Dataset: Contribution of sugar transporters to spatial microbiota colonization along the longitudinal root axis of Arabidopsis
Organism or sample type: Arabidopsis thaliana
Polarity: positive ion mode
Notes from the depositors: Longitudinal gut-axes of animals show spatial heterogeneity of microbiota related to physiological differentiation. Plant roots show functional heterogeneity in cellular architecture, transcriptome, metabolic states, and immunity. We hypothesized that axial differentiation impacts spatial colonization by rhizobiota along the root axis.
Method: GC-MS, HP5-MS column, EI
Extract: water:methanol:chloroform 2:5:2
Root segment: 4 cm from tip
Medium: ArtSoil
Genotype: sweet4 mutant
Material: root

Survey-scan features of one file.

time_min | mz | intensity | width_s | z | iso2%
13.57 | 99.0 | 3.4e3 | 3 | - | -
13.57 | 153.0 | 3.4e3 | 2 | - | -
13.57 | 89.0 | 3.3e3 | 3 | - | -
13.57 | 215.1 | 3.2e3 | 2 | - | -
13.57 | 175.0 | 2.6e3 | 6 | - | -
13.57 | 332.1 | 1.8e3 | 2 | - | -
13.57 | 243.1 | 8.7e3 | 2 | - | -
13.57 | 345.1 | 5.1e3 | 2 | - | -
13.57 | 151.0 | 2.2e3 | 4 | - | -
13.57 | 111.0 | 1.8e3 | 3 | - | -
13.57 | 143.0 | 6.3e3 | 2 | - | -
13.57 | 163.0 | 3.7e3 | 2 | - | -
13.57 | 318.1 | 3.2e3 | 2 | - | -
13.57 | 319.1 | 2.9e3 | 2 | - | -
13.57 | 271.0 | 2.3e3 | 2 | - | -
13.57 | 81.0 | 2.3e3 | 2 | - | -
13.57 | 435.2 | 1.9e3 | 1 | 1 | 24
13.58 | 169.0 | 8.0e3 | 1 | 1 | -
13.58 | 331.1 | 4.0e3 | 2 | - | -
13.58 | 317.1 | 3.5e3 | 2 | - | -
13.58 | 177.0 | 2.1e3 | 2 | - | -
13.58 | 255.0 | 3.3e3 | 2 | - | -
13.59 | 253.0 | 3.4e3 | 3 | - | -
13.62 | 307.1 | 4.2e3 | 2 | 1 | 18
13.62 | 277.1 | 2.7e3 | 2 | - | -
13.63 | 333.1 | 4.3e3 | 2 | 1 | -
13.64 | 204.1 | 6.7e3 | 3 | - | -
13.66 | 146.1 | 3.4e3 | 3 | - | -
13.68 | 152.0 | 3.0e3 | 4 | - | -
13.68 | 317.1 | 6.9e3 | 2 | 1 | 18
13.68 | 201.1 | 5.1e3 | 2 | 1 | -
13.69 | 295.1 | 1.5e4 | 1 | 1 | 12
13.69 | 221.0 | 5.2e3 | 2 | 1 | -
13.69 | 251.0 | 2.8e3 | 2 | - | -
13.69 | 97.0 | 2.7e3 | 5 | - | -
13.69 | 140.0 | 2.0e3 | 2 | - | -
13.69 | 104.0 | 1.9e3 | 2 | - | -
13.69 | 247.1 | 7.7e3 | 2 | 1 | 13
13.69 | 220.1 | 2.6e3 | 2 | - | -
13.74 | 276.0 | 3.5e3 | 2 | - | -
13.74 | 174.0 | 2.1e3 | 3 | - | -
13.74 | 306.1 | 2.8e3 | 2 | - | -
13.75 | 103.0 | 1.5e4 | 2 | - | -
13.75 | 307.1 | 8.0e3 | 2 | 1 | 17
13.75 | 205.1 | 7.8e3 | 2 | 1 | -
13.75 | 305.1 | 7.2e3 | 2 | - | -
13.75 | 333.1 | 6.4e3 | 2 | 1 | 17
13.75 | 189.0 | 5.9e3 | 2 | - | -
13.75 | 204.0 | 5.7e3 | 2 | - | -
13.75 | 219.0 | 3.3e3 | 2 | - | -
13.75 | 331.1 | 3.0e3 | 2 | - | -
13.75 | 278.1 | 1.8e3 | 2 | - | -
13.75 | 319.0 | 1.8e3 | 2 | - | -
13.75 | 277.1 | 5.2e3 | 2 | - | -
13.80 | 118.0 | 2.5e3 | 3 | - | -
13.82 | 93.0 | 1.9e3 | 3 | - | -
13.82 | 121.0 | 3.3e3 | 2 | 1 | -
13.82 | 120.0 | 3.2e3 | 2 | - | -
13.82 | 214.1 | 4.1e3 | 2 | - | -
13.82 | 91.0 | 2.4e3 | 3 | - | -
13.84 | 228.1 | 2.3e3 | 1 | - | -
13.84 | 244.1 | 8.4e3 | 2 | - | -
13.84 | 172.0 | 3.1e3 | 2 | - | -
13.84 | 219.0 | 1.9e3 | 2 | - | -
13.84 | 82.0 | 1.7e3 | 2 | - | -
13.85 | 334.2 | 1.5e4 | 2 | 1 | 18
13.85 | 128.1 | 9.0e3 | 2 | - | -
13.85 | 258.1 | 5.1e3 | 2 | - | -
13.85 | 392.1 | 3.2e3 | 4 | 1 | 27
13.85 | 245.1 | 2.9e3 | 2 | - | -
13.85 | 218.0 | 2.5e3 | 3 | - | -
13.85 | 129.0 | 3.6e3 | 3 | - | -
13.85 | 302.1 | 2.3e3 | 4 | 1 | 23
13.85 | 259.0 | 1.7e3 | 2 | - | -
13.87 | 204.1 | 1.1e4 | 2 | - | -
13.87 | 205.0 | 3.0e3 | 4 | - | -
13.88 | 324.9 | 2.8e3 | 2 | - | -
13.89 | 341.0 | 1.4e4 | 2 | 1 | 24
13.89 | 266.9 | 3.7e3 | 2 | 1 | 24
13.89 | 475.0 | 2.7e3 | 2 | - | -
13.89 | 402.9 | 2.3e3 | 2 | 1 | 25
13.89 | 281.0 | 1.1e4 | 2 | 1 | 20
13.89 | 431.1 | 1.1e4 | 2 | 1 | 12
13.89 | 207.0 | 1.1e4 | 2 | 1 | 16
13.89 | 401.0 | 6.2e3 | 2 | 1 | -
13.89 | 295.1 | 3.4e3 | 2 | - | -
13.89 | 459.0 | 2.7e3 | 2 | - | -
13.89 | 326.9 | 2.5e3 | 2 | - | -
13.92 | 118.0 | 3.7e3 | 3 | - | -
13.92 | 246.1 | 6.9e3 | 2 | 1 | 13
13.92 | 305.1 | 4.2e3 | 1 | 1 | 27
13.92 | 270.1 | 4.1e3 | 2 | - | -
13.92 | 102.0 | 2.2e3 | 2 | - | -
13.92 | 255.0 | 2.2e3 | 2 | - | -
13.92 | 360.1 | 2.1e3 | 2 | - | -
13.92 | 318.1 | 1.8e3 | 1 | - | -
13.93 | 299.0 | 4.3e3 | 2 | 1 | -
13.93 | 230.1 | 3.3e3 | 2 | - | -
13.93 | 227.0 | 2.3e3 | 2 | - | -
13.93 | 243.1 | 2.2e3 | 2 | - | -
13.93 | 315.0 | 2.1e3 | 2 | - | -
13.93 | 387.1 | 1.7e3 | 2 | - | -
13.95 | 199.1 | 6.3e3 | 3 | - | -
13.96 | 109.0 | 2.1e3 | 4 | - | -
13.97 | 200.0 | 3.0e3 | 2 | - | -
13.97 | 175.0 | 2.9e3 | 4 | - | -
13.97 | 142.1 | 1.4e4 | 2 | - | -
13.97 | 174.1 | 8.8e3 | 2 | - | -
13.97 | 218.1 | 4.1e3 | 4 | - | -
13.97 | 217.1 | 1.2e4 | 4 | - | -
13.97 | 189.0 | 3.4e3 | 4 | - | -
13.97 | 420.2 | 1.7e3 | 2 | - | -
13.98 | 172.0 | 2.1e3 | 4 | - | -
13.99 | 144.0 | 2.0e3 | 4 | - | -
13.99 | 258.1 | 3.4e3 | 3 | - | -
13.99 | 157.1 | 1.1e4 | 2 | 1 | 12
13.99 | 256.1 | 8.8e3 | 2 | - | -
13.99 | 84.0 | 2.4e3 | 3 | - | -
13.99 | 141.0 | 2.0e3 | 3 | - | -
14.00 | 117.0 | 8.8e3 | 4 | - | -
14.00 | 292.1 | 5.3e3 | 2 | - | -
14.00 | 116.0 | 3.0e3 | 4 | - | -
14.00 | 219.1 | 2.8e3 | 4 | - | -
14.00 | 99.0 | 1.9e3 | 5 | - | -
14.00 | 115.0 | 3.8e3 | 4 | - | -
14.00 | 293.1 | 2.0e3 | 2 | - | -
14.00 | 333.1 | 6.3e3 | 2 | - | -
14.00 | 319.1 | 3.6e3 | 3 | 1 | 24
14.00 | 334.1 | 2.5e3 | 2 | - | -
14.00 | 171.0 | 2.1e3 | 3 | - | -
14.01 | 129.0 | 7.1e3 | 4 | - | -
14.01 | 303.1 | 3.0e3 | 2 | - | -
14.01 | 211.0 | 1.5e4 | 2 | 1 | 20
14.01 | 133.0 | 9.7e3 | 3 | - | -
14.01 | 305.1 | 9.6e3 | 2 | 1 | 19
14.01 | 257.0 | 9.5e3 | 3 | - | -
14.01 | 183.0 | 9.0e3 | 2 | - | -
14.01 | 221.1 | 7.7e3 | 2 | 1 | -
14.01 | 143.0 | 4.2e3 | 4 | - | -
14.01 | 67.0 | 3.8e3 | 3 | - | -
14.01 | 285.0 | 3.6e3 | 2 | - | -
14.01 | 229.1 | 3.3e3 | 2 | - | -
14.01 | 259.0 | 3.2e3 | 3 | 1 | -
14.01 | 245.0 | 2.8e3 | 2 | - | -
14.01 | 301.0 | 2.8e3 | 3 | - | -
14.01 | 190.0 | 2.5e3 | 2 | - | -
14.01 | 465.2 | 1.2e4 | 2 | 1 | 22
14.01 | 231.1 | 5.8e3 | 2 | 1 | 24
14.01 | 185.0 | 3.1e3 | 2 | - | -
14.01 | 215.0 | 2.6e3 | 3 | - | -
14.07 | 146.1 | 4.8e3 | 10 | - | -
14.07 | 242.1 | 2.7e3 | 2 | - | -
14.07 | 110.0 | 2.1e3 | 4 | - | -
14.08 | 160.1 | 3.7e3 | 2 | - | -
14.08 | 257.1 | 2.0e3 | 3 | - | -
14.08 | 132.0 | 1.1e4 | 2 | - | -
14.08 | 129.0 | 9.7e3 | 2 | - | -
14.08 | 201.1 | 2.9e3 | 2 | - | -
14.08 | 300.2 | 1.8e3 | 2 | - | -
14.09 | 145.0 | 6.0e3 | 2 | - | -
14.09 | 83.0 | 1.9e3 | 4 | - | -
14.09 | 95.0 | 1.8e3 | 3 | - | -
14.09 | 91.0 | 2.0e3 | 4 | - | -
14.10 | 218.1 | 5.5e3 | 3 | - | -
14.10 | 204.1 | 5.5e3 | 3 | - | -
14.10 | 191.0 | 5.3e3 | 3 | - | -
14.10 | 205.0 | 2.5e3 | 3 | - | -
14.10 | 192.1 | 2.3e3 | 3 | - | -
14.10 | 194.1 | 4.5e3 | 3 | - | -
14.10 | 178.0 | 2.4e3 | 2 | - | -
14.11 | 209.1 | 1.2e4 | 3 | 1 | -
14.11 | 179.0 | 3.4e3 | 3 | - | -
14.11 | 118.1 | 1.6e4 | 3 | - | -
14.11 | 224.1 | 1.2e4 | 2 | 1 | 14
14.11 | 119.0 | 4.2e3 | 3 | - | -
14.11 | 189.0 | 3.7e3 | 5 | - | -
14.11 | 193.0 | 2.6e3 | 3 | - | -
14.11 | 143.0 | 2.7e3 | 5 | - | -
14.11 | 219.1 | 4.6e3 | 3 | - | -
14.11 | 220.0 | 2.0e3 | 2 | - | -
14.12 | 231.1 | 3.5e3 | 3 | - | -
14.12 | 221.1 | 2.2e3 | 4 | - | -
14.12 | 306.0 | 1.8e3 | 3 | - | -
14.12 | 292.1 | 1.3e4 | 2 | 1 | 17
14.12 | 333.1 | 1.2e4 | 2 | 1 | 17
14.12 | 305.1 | 4.6e3 | 3 | - | -
14.12 | 423.1 | 2.0e3 | 2 | 1 | 23
14.12 | 271.0 | 1.9e3 | 3 | - | -
14.13 | 277.0 | 2.2e3 | 2 | 1 | -
14.20 | 146.1 | 4.2e3 | 2 | - | -
14.20 | 174.1 | 7.9e3 | 2 | - | -
14.20 | 200.1 | 2.0e3 | 2 | - | -
14.26 | 379.2 | 3.8e3 | 2 | 1 | 21
14.28 | 200.0 | 1.9e3 | 2 | - | -
14.28 | 191.0 | 4.9e3 | 4 | - | -
14.28 | 214.0 | 2.2e3 | 2 | - | -
14.28 | 215.0 | 1.7e3 | 3 | - | -
14.28 | 129.0 | 1.5e4 | 3 | - | -
14.28 | 133.0 | 1.3e4 | 3 | - | -
14.28 | 204.1 | 4.8e3 | 6 | - | -
14.28 | 172.1 | 3.5e3 | 2 | - | -
14.28 | 113.0 | 2.4e3 | 3 | - | -
14.28 | 232.0 | 2.2e3 | 2 | - | -
14.28 | 190.0 | 2.1e3 | 4 | - | -
14.28 | 216.0 | 1.9e3 | 2 | - | -
14.29 | 117.0 | 9.3e3 | 3 | - | -
14.29 | 103.0 | 8.6e3 | 6 | 1 | -
14.29 | 231.1 | 7.0e3 | 2 | - | -
14.29 | 89.0 | 6.5e3 | 2 | - | -
14.29 | 101.0 | 4.5e3 | 3 | - | -
14.29 | 116.0 | 3.9e3 | 3 | - | -
14.29 | 176.0 | 3.3e3 | 2 | - | -
14.29 | 244.1 | 2.3e3 | 4 | - | -
14.29 | 319.1 | 1.8e3 | 5 | - | -
14.29 | 143.0 | 5.6e3 | 3 | - | -
14.29 | 205.0 | 3.5e3 | 6 | - | -
14.29 | 156.0 | 2.3e3 | 3 | - | -
14.29 | 258.0 | 2.2e3 | 2 | - | -
14.29 | 163.0 | 2.0e3 | 5 | - | -
14.29 | 288.1 | 1.8e3 | 3 | - | -
14.29 | 247.1 | 5.2e3 | 5 | - | -
14.29 | 218.1 | 4.4e3 | 6 | - | -
14.30 | 257.0 | 2.9e3 | 4 | - | -
14.30 | 203.0 | 1.9e3 | 3 | - | -
14.31 | 335.1 | 5.8e3 | 2 | 1 | -
14.31 | 271.0 | 2.8e3 | 2 | - | -
14.32 | 83.0 | 2.3e3 | 4 | - | -
14.32 | 275.1 | 2.0e3 | 2 | - | -
14.32 | 333.1 | 1.9e3 | 2 | - | -
14.33 | 210.9 | 1.8e3 | 2 | - | -
14.36 | 264.1 | 1.2e4 | 2 | 1 | 11
14.36 | 279.1 | 3.0e3 | 2 | - | -
14.39 | 159.0 | 3.4e3 | 2 | - | -
14.39 | 295.1 | 2.8e3 | 2 | - | -
14.39 | 222.0 | 2.0e3 | 2 | - | -
14.39 | 221.1 | 6.9e3 | 2 | - | -
14.39 | 281.0 | 3.1e3 | 2 | 1 | 25
14.39 | 242.0 | 2.5e3 | 3 | - | -
14.39 | 219.1 | 3.7e3 | 3 | - | -
14.39 | 243.1 | 3.2e3 | 2 | - | -
14.40 | 217.1 | 1.2e4 | 3 | - | -
14.41 | 307.1 | 2.6e3 | 2 | - | -
14.42 | 345.1 | 3.0e3 | 3 | 1 | -
14.43 | 327.0 | 5.3e3 | 2 | 1 | 22
14.43 | 405.1 | 4.3e3 | 2 | - | -
14.43 | 249.0 | 2.0e3 | 3 | - | -
14.43 | 154.0 | 1.9e3 | 3 | - | -
14.43 | 156.0 | 4.5e3 | 2 | - | -
14.43 | 406.0 | 2.3e3 | 2 | - | -
14.44 | 129.0 | 1.4e4 | 2 | - | -
14.44 | 213.1 | 1.1e4 | 2 | 1 | -
14.44 | 227.1 | 3.1e3 | 2 | - | -
14.44 | 155.0 | 2.2e3 | 5 | - | -
14.46 | 241.0 | 2.1e3 | 2 | - | -
14.48 | 179.1 | 1.1e4 | 2 | - | -
14.48 | 180.0 | 2.8e3 | 2 | - | -
14.50 | 173.1 | 1.2e4 | 2 | 1 | -
14.50 | 157.0 | 8.5e3 | 2 | - | -
14.50 | 245.0 | 3.7e3 | 2 | - | -
14.50 | 246.1 | 2.0e3 | 3 | - | -
14.51 | 316.1 | 7.1e3 | 2 | 1 | 16
14.51 | 288.1 | 2.1e3 | 2 | - | -
14.53 | 231.0 | 1.9e3 | 4 | - | -
14.53 | 364.1 | 4.3e3 | 2 | - | -
14.53 | 277.1 | 5.7e3 | 2 | 1 | 20
14.53 | 172.0 | 2.8e3 | 3 | - | -
14.58 | 301.1 | 4.4e3 | 2 | - | -
14.58 | 375.1 | 3.2e3 | 2 | - | -
14.58 | 177.0 | 2.0e3 | 2 | - | -
14.59 | 129.0 | 1.3e4 | 2 | - | -
14.59 | 220.1 | 9.7e3 | 2 | - | -
14.59 | 365.2 | 9.3e3 | 2 | 1 | 16
14.59 | 89.0 | 6.0e3 | 3 | - | -
14.59 | 221.1 | 6.0e3 | 2 | 1 | -
14.59 | 345.1 | 4.4e3 | 2 | 1 | 28
14.59 | 233.0 | 3.4e3 | 2 | 1 | 18
14.59 | 406.1 | 2.0e3 | 2 | - | -
14.59 | 117.0 | 1.5e4 | 3 | - | -
14.59 | 319.1 | 9.0e3 | 2 | 1 | 24
14.59 | 435.2 | 6.1e3 | 2 | 1 | -
14.59 | 163.0 | 3.3e3 | 2 | - | -
14.59 | 135.0 | 3.1e3 | 3 | - | -
14.59 | 118.0 | 3.0e3 | 2 | - | -
14.59 | 145.0 | 3.0e3 | 2 | - | -
14.59 | 169.0 | 3.0e3 | 2 | - | -
14.59 | 271.0 | 2.9e3 | 2 | - | -
14.59 | 361.1 | 2.7e3 | 2 | 1 | 26
14.59 | 119.0 | 2.7e3 | 3 | - | -
14.59 | 197.0 | 2.5e3 | 2 | - | -
14.59 | 291.1 | 2.4e3 | 2 | - | -
14.59 | 376.1 | 2.0e3 | 2 | - | -
14.59 | 299.1 | 1.9e3 | 2 | - | -
14.59 | 466.2 | 1.8e3 | 2 | - | -
14.59 | 204.1 | 1.7e4 | 2 | - | -
14.59 | 159.0 | 1.2e4 | 2 | - | -
14.59 | 191.1 | 1.2e4 | 2 | 1 | -
14.59 | 203.0 | 9.2e3 | 2 | - | -
14.59 | 158.0 | 9.1e3 | 2 | - | -
14.59 | 335.1 | 6.8e3 | 2 | 1 | 13
14.59 | 229.1 | 6.5e3 | 2 | - | -
14.59 | 230.1 | 5.4e3 | 2 | - | -
14.59 | 285.1 | 3.6e3 | 2 | - | -
14.59 | 113.0 | 3.5e3 | 3 | - | -
14.59 | 144.0 | 3.4e3 | 2 | - | -
14.59 | 241.0 | 3.2e3 | 2 | - | -
14.59 | 214.1 | 2.9e3 | 2 | - | -
14.59 | 232.0 | 2.5e3 | 2 | - | -
14.59 | 176.0 | 2.2e3 | 2 | - | -
14.59 | 227.0 | 2.1e3 | 2 | - | -
14.59 | 273.0 | 1.9e3 | 3 | - | -
14.59 | 170.1 | 1.9e3 | 2 | - | -
14.59 | 270.0 | 1.9e3 | 3 | - | -
14.60 | 202.0 | 1.7e4 | 2 | - | -
14.60 | 72.1 | 1.6e4 | 2 | - | -
14.60 | 116.0 | 1.4e4 | 2 | - | -
14.60 | 132.0 | 1.4e4 | 2 | - | -
14.60 | 99.0 | 1.3e4 | 2 | - | -
14.60 | 101.0 | 1.2e4 | 2 | - | -
14.60 | 259.1 | 1.2e4 | 2 | - | -
14.60 | 115.0 | 9.2e3 | 2 | - | -
14.60 | 102.0 | 8.9e3 | 2 | - | -
14.60 | 318.1 | 8.9e3 | 2 | - | -
14.60 | 242.1 | 8.8e3 | 2 | - | -
14.60 | 143.0 | 8.5e3 | 2 | - | -
14.60 | 246.1 | 8.4e3 | 2 | - | -
14.60 | 260.1 | 7.7e3 | 2 | - | -
14.60 | 186.1 | 6.9e3 | 2 | - | -
14.60 | 175.0 | 6.7e3 | 2 | - | -
14.60 | 215.1 | 6.6e3 | 2 | - | -
14.60 | 86.0 | 6.6e3 | 2 | - | -
14.60 | 315.1 | 6.3e3 | 2 | - | -
14.60 | 84.0 | 5.7e3 | 2 | - | -
14.60 | 231.1 | 5.7e3 | 2 | - | -
14.60 | 257.1 | 5.5e3 | 2 | - | -
14.60 | 85.0 | 4.9e3 | 3 | - | -
14.60 | 70.0 | 4.8e3 | 2 | - | -
14.60 | 200.1 | 4.8e3 | 2 | - | -
14.60 | 216.1 | 4.7e3 | 2 | - | -
14.60 | 199.1 | 4.4e3 | 1 | - | -
14.60 | 314.1 | 4.3e3 | 2 | - | -
14.60 | 303.1 | 4.3e3 | 2 | - | -
14.60 | 142.0 | 4.2e3 | 3 | - | -
14.60 | 71.0 | 4.1e3 | 4 | - | -
14.60 | 155.0 | 4.0e3 | 2 | - | -
14.60 | 160.1 | 3.8e3 | 2 | - | -
14.60 | 114.0 | 3.5e3 | 2 | - | -
14.60 | 198.0 | 3.3e3 | 2 | - | -
14.60 | 285.0 | 3.2e3 | 2 | - | -
14.60 | 228.0 | 3.1e3 | 3 | - | -
14.60 | 87.0 | 3.0e3 | 2 | - | -
14.60 | 156.0 | 2.5e3 | 2 | - | -
14.60 | 161.0 | 2.4e3 | 2 | - | -
14.60 | 213.0 | 2.3e3 | 2 | - | -
14.60 | 185.0 | 2.2e3 | 2 | - | -
14.60 | 61.0 | 2.2e3 | 4 | - | -
14.60 | 269.0 | 2.2e3 | 2 | - | -
14.60 | 304.1 | 2.1e3 | 2 | - | -
14.60 | 288.1 | 7.7e3 | 1 | - | -
14.60 | 302.1 | 5.8e3 | 2 | - | -
14.60 | 329.1 | 5.2e3 | 2 | - | -
14.60 | 141.0 | 4.1e3 | 2 | - | -
14.60 | 289.1 | 3.4e3 | 2 | - | -
14.60 | 341.1 | 2.4e3 | 2 | - | -
14.60 | 286.0 | 1.9e3 | 2 | - | -
14.60 | 445.2 | 2.2e3 | 2 | - | -
14.61 | 364.1 | 3.7e3 | 2 | - | -
14.64 | 402.2 | 1.7e3 | 2 | - | -
14.64 | 403.2 | 8.7e3 | 2 | 1 | 24
14.64 | 503.3 | 7.8e3 | 2 | 1 | 28
14.65 | 160.0 | 3.2e3 | 2 | - | -
14.66 | 299.2 | 2.5e3 | 2 | - | -
14.68 | 236.0 | 1.9e3 | 1 | - | -
14.68 | 361.1 | 2.0e3 | 3 | 1 | -
14.69 | 317.1 | 2.8e3 | 3 | - | -
14.69 | 435.1 | 2.2e3 | 2 | 1 | 24
14.70 | 295.1 | 7.3e3 | 2 | 1 | 15
14.70 | 185.0 | 2.1e3 | 2 | - | -
14.70 | 81.0 | 1.8e3 | 3 | - | -
14.70 | 169.0 | 4.8e3 | 2 | - | -
14.70 | 287.0 | 2.6e3 | 2 | - | -
14.70 | 146.1 | 6.9e3 | 3 | - | -
14.70 | 377.1 | 4.3e3 | 2 | 1 | -
14.70 | 290.1 | 3.5e3 | 2 | - | -
14.70 | 271.1 | 2.3e3 | 3 | - | -
14.73 | 241.1 | 2.5e3 | 4 | - | -
14.74 | 266.1 | 2.3e3 | 2 | - | -
14.74 | 434.2 | 2.0e3 | 2 | - | -
14.75 | 247.1 | 7.0e3 | 2 | - | -
14.75 | 265.1 | 6.5e3 | 2 | - | -
14.75 | 235.1 | 5.5e3 | 2 | - | -
14.75 | 304.1 | 4.7e3 | 2 | - | -
14.75 | 84.0 | 4.0e3 | 3 | - | -
14.75 | 334.1 | 3.5e3 | 2 | - | -
14.75 | 433.2 | 3.0e3 | 3 | - | -
14.75 | 168.0 | 2.8e3 | 2 | - | -
14.75 | 346.1 | 2.6e3 | 2 | - | -
14.75 | 328.1 | 2.5e3 | 2 | - | -
14.75 | 140.0 | 2.0e3 | 2 | - | -
14.75 | 300.1 | 1.7e4 | 2 | 1 | -
14.75 | 101.0 | 1.7e4 | 2 | - | -
